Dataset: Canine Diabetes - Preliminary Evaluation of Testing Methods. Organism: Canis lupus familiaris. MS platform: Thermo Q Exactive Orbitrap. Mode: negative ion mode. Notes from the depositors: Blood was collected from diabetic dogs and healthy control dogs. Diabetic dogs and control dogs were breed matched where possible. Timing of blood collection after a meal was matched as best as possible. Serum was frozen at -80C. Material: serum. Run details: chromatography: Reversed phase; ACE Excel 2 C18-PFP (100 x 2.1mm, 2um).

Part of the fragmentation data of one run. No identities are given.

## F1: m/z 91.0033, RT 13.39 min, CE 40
* 54.1800;100

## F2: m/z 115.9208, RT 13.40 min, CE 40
* 99.9258;100
* 97.9311;9
* 115.9206;5

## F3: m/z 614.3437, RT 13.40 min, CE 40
* 116.9286;100
* 117.9289;73
* 554.3234;68
* 118.9271;62
* 78.9583;19
* 329.2485;18
* 166.0393;17

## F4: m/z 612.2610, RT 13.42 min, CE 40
* 116.9285;100
* 99.9255;4

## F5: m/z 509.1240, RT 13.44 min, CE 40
* 99.9258;100
* 509.1240;43
* 396.2117;30
* 374.0787;26
* 301.0815;25

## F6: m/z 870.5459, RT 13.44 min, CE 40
* 112.9860;100
* 743.6828;29
* 148.9448;25
* 92.0870;24
* 454.6838;21

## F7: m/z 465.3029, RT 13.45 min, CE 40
* 96.9599;100
* 465.3006;23
* 424.3142;5
* 132.9289;4
* 183.8088;4

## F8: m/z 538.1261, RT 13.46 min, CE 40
* 99.9258;100
* 118.9241;35
* 302.7351;21
* 226.8709;21
* 184.0405;20
* 59.9446;18

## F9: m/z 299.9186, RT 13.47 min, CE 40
* 52.7378;100
* 80.2378;98
* 83.3434;97
* 99.9259;94
* 166.8829;92
* 293.0265;90
* 114.5740;88
* 77.7478;87
* 90.7402;85
* 55.2069;84

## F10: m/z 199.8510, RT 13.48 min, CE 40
* 99.9257;100
* 199.8520;83
* 107.4213;10
* 60.1463;9
* 119.1848;9

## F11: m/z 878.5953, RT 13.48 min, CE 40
* 556.1298;100
* 744.0012;95
* 716.8914;92
* 694.3630;91
* 870.2302;85
* 547.4243;80
* 232.8391;77
* 78.9595;73

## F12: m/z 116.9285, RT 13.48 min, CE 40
* 116.9286;100
* 99.9258;35
* 100.9259;1

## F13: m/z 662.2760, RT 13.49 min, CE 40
* 116.9287;100
* 99.9254;3

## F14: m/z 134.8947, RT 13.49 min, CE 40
* 134.8946;100
* 99.9256;8

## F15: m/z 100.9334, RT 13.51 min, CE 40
* 100.9334;100
* 83.9304;1

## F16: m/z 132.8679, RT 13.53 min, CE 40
* 132.8679;100
* 132.9003;7

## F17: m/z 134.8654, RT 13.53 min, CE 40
* 134.8657;100
* 99.9258;9
* 78.9176;1

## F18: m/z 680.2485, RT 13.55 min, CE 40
* 116.9286;100

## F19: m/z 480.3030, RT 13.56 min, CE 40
* 255.2330;100
* 78.9585;34
* 480.3093;20
* 224.0689;7

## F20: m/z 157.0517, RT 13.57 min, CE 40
* 89.0242;100
* 130.0411;35
* 157.0520;24
* 57.9751;21

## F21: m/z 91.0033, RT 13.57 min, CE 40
* 88.7527;100

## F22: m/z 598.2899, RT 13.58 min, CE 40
* 102.9565;100
* 96.0524;11
* 155.0394;11
* 75.9499;10

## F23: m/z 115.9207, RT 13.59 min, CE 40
* 99.9258;100
* 97.9311;8
* 115.9209;3

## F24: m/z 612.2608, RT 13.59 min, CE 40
* 116.9286;100
* 99.9257;6

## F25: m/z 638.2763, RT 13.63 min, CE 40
* 116.9286;100
* 99.9254;5
* 394.8364;4
* 495.7264;4
* 632.7591;4
* 76.0656;3

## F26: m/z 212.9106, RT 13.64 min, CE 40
* 118.9242;100
* 197.9919;46
* 212.9103;11
* 177.9034;7
* 115.9211;6
* 153.0765;6
* 155.8519;6
* 96.9115;5

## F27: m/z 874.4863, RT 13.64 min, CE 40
* 116.9286;100
* 531.9441;3

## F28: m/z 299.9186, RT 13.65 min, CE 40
* 130.0594;100
* 202.9955;92
* 99.9255;91
* 151.8968;89

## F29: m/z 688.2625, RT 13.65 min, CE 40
* 90.9334;100
* 471.2678;26
* 262.9519;21
* 78.9585;18
* 297.2338;17
* 128.9888;17

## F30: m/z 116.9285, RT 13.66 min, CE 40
* 116.9286;100
* 99.9258;33
* 100.9257;1
